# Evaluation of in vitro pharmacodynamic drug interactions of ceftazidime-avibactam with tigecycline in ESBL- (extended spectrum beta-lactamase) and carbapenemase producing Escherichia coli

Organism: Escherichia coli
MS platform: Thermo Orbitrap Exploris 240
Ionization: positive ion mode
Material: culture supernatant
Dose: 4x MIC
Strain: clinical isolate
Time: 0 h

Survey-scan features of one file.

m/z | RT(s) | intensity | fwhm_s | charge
150.0583 | 870 | 3.2e6 | 8 | -
319.1723 | 870 | 1.3e6 | 6 | 1
269.1607 | 870 | 6.7e5 | 13 | 1
166.0861 | 872 | 5.9e6 | 33 | -
590.8066 | 872 | 1.2e6 | 14 | 2
208.6527 | 873 | 4.9e6 | 9 | 2
314.0982 | 873 | 3.2e6 | 10 | 1
89.1073 | 873 | 9.5e5 | 8 | -
551.3033 | 873 | 2.6e6 | 6 | 1
277.1525 | 873 | 1.5e6 | 6 | -
259.1289 | 873 | 1.1e6 | 6 | -
251.1665 | 873 | 1.0e6 | 7 | -
74.0599 | 873 | 1.0e6 | 5 | -
84.0792 | 873 | 6.8e5 | 6 | -
305.1586 | 874 | 1.9e6 | 6 | -
361.1830 | 874 | 7.8e5 | 6 | -
298.1371 | 874 | 6.7e5 | 8 | -
313.1393 | 874 | 6.4e5 | 8 | -
422.1434 | 874 | 6.1e5 | 12 | -
547.2469 | 874 | 6.1e5 | 6 | -
266.1662 | 875 | 1.6e6 | 16 | 2
269.1496 | 875 | 6.0e5 | 8 | -
531.3247 | 876 | 1.2e6 | 15 | 1
639.8124 | 877 | 1.2e6 | 10 | 2
222.6558 | 877 | 9.4e5 | 7 | 2
218.1499 | 878 | 5.5e6 | 6 | 1
276.1659 | 879 | 2.7e6 | 10 | 1
216.1342 | 879 | 1.3e6 | 6 | 1
235.1422 | 879 | 9.4e5 | 6 | -
90.0549 | 880 | 3.7e6 | 16 | -
166.0862 | 881 | 5.6e6 | 9 | -
86.0963 | 881 | 5.2e6 | 6 | -
363.1874 | 881 | 7.3e5 | 7 | 1
106.0498 | 882 | 1.3e6 | 15 | -
240.0502 | 882 | 1.1e6 | 7 | 1
333.1768 | 882 | 6.9e5 | 7 | 1
70.0649 | 883 | 3.7e6 | 6 | -
291.1661 | 883 | 9.2e5 | 7 | 1
503.3188 | 883 | 7.7e5 | 8 | 1
828.9035 | 883 | 7.7e5 | 13 | 2
257.0533 | 883 | 7.5e5 | 7 | -
494.2462 | 884 | 8.7e5 | 11 | 2
427.0952 | 884 | 8.5e5 | 6 | -
275.1714 | 885 | 3.5e6 | 6 | 1
303.1775 | 885 | 2.7e6 | 6 | 1
402.2097 | 885 | 6.9e5 | 8 | 1
510.2163 | 885 | 6.5e5 | 6 | 1
117.0739 | 886 | 1.5e6 | 13 | -
388.2920 | 886 | 1.1e6 | 7 | 1
828.4021 | 886 | 9.5e5 | 13 | -
242.0660 | 886 | 6.6e5 | 9 | -
287.0638 | 886 | 6.3e5 | 10 | -
72.0807 | 887 | 3.1e6 | 3 | -
316.6899 | 887 | 2.4e6 | 10 | 2
248.1605 | 888 | 3.9e6 | 6 | 1
166.0862 | 889 | 5.6e6 | 9 | -
130.0498 | 889 | 6.0e5 | 305 | -
262.1398 | 890 | 6.0e6 | 7 | 1
72.0807 | 890 | 3.2e6 | 7 | -
719.8546 | 890 | 2.1e6 | 11 | 2
480.2393 | 890 | 1.3e6 | 12 | 3
287.1482 | 890 | 7.4e5 | 9 | 2
573.2887 | 890 | 6.6e5 | 8 | 1
290.1458 | 891 | 7.0e6 | 7 | 1
416.2980 | 891 | 1.7e6 | 8 | 1
433.2040 | 891 | 8.3e5 | 6 | 1
86.0963 | 892 | 5.0e6 | 13 | -
374.2762 | 892 | 1.4e6 | 7 | 1
147.1127 | 893 | 6.0e6 | 7 | -
208.6527 | 893 | 1.5e6 | 7 | 2
217.1183 | 893 | 1.3e6 | 7 | 1
129.1022 | 894 | 1.2e6 | 9 | -
377.1667 | 894 | 8.4e5 | 6 | 1
431.2361 | 894 | 7.4e5 | 6 | -
235.1421 | 894 | 6.8e5 | 7 | 1
405.1981 | 894 | 6.7e5 | 7 | 1
513.2723 | 895 | 6.3e5 | 10 | 2
445.3133 | 895 | 6.3e5 | 8 | 1
147.1128 | 897 | 5.3e6 | 8 | -
261.1558 | 897 | 1.3e6 | 6 | -
289.1618 | 897 | 9.2e5 | 6 | 1
436.7329 | 898 | 9.7e5 | 12 | 2
72.0807 | 899 | 3.0e6 | 6 | -
361.1830 | 899 | 2.6e6 | 6 | 1
166.0862 | 902 | 5.5e6 | 7 | -
72.0807 | 903 | 3.3e6 | 6 | -
333.1769 | 903 | 6.2e5 | 6 | 1
434.1770 | 905 | 1.8e6 | 6 | 1
281.1515 | 905 | 7.0e5 | 7 | -
304.1614 | 906 | 6.1e6 | 6 | 1
166.0862 | 907 | 5.4e6 | 6 | -
86.0963 | 907 | 5.3e6 | 9 | -
187.1077 | 907 | 1.6e6 | 7 | 1
315.7003 | 907 | 7.5e5 | 7 | 2
276.1553 | 908 | 7.4e6 | 7 | 1
174.1349 | 908 | 3.5e6 | 7 | 1
363.1874 | 909 | 7.3e5 | 7 | 1
325.1605 | 909 | 1.3e6 | 6 | 1
391.1824 | 910 | 8.1e5 | 7 | 1
555.2884 | 911 | 8.2e5 | 10 | 2
